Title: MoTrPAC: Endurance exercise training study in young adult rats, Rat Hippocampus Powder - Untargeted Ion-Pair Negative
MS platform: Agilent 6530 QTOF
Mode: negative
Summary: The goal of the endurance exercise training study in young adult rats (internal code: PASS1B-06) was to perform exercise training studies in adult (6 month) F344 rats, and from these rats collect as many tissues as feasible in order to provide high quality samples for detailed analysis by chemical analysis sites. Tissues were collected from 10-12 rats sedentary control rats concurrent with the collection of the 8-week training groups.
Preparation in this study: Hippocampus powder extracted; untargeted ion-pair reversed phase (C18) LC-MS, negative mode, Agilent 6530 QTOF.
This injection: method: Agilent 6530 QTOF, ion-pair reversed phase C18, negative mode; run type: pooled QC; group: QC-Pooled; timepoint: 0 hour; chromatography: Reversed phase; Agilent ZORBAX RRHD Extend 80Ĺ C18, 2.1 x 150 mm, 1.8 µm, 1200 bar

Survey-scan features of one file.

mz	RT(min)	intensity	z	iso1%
832.041	13.51	1.2e3	-	-
1041.043	13.51	1.2e3	-	-
820.055	13.51	1.1e3	-	-
241.145	13.52	3.5e3	-	-
675.034	13.52	2.3e3	-	-
849.053	13.52	2.1e3	1	58
865.063	13.52	2.0e3	-	-
326.122	13.52	2.0e3	-	-
603.034	13.52	2.0e3	-	-
857.042	13.52	1.9e3	-	-
857.973	13.52	1.9e3	-	-
688.029	13.52	1.8e3	-	-
651.036	13.52	1.8e3	-	-
657.035	13.52	1.7e3	-	-
411.099	13.52	1.6e3	-	-
667.022	13.52	1.5e3	-	-
433.081	13.52	1.5e3	-	-
627.036	13.52	1.4e3	-	-
1112.903	13.52	1.4e3	-	-
323.147	13.52	1.4e3	-	-
838.052	13.52	1.3e3	-	-
796.039	13.52	1.3e3	-	-
769.044	13.54	2.8e3	-	-
809.049	13.54	2.6e3	-	-
763.040	13.54	2.5e3	-	-
518.059	13.54	1.9e3	-	-
873.050	13.54	1.9e3	-	-
871.059	13.54	1.7e3	-	-
685.037	13.54	1.7e3	-	-
826.052	13.54	1.6e3	-	-
635.023	13.54	1.4e3	-	-
710.038	13.54	1.4e3	-	-
942.951	13.54	1.3e3	-	-
935.061	13.54	1.2e3	1	72
512.110	13.54	1.2e3	-	-
814.053	13.54	1.1e3	-	-
605.034	13.54	1.1e3	-	-
723.038	13.56	2.7e3	-	-
805.048	13.56	2.6e3	-	-
773.036	13.56	2.6e3	-	-
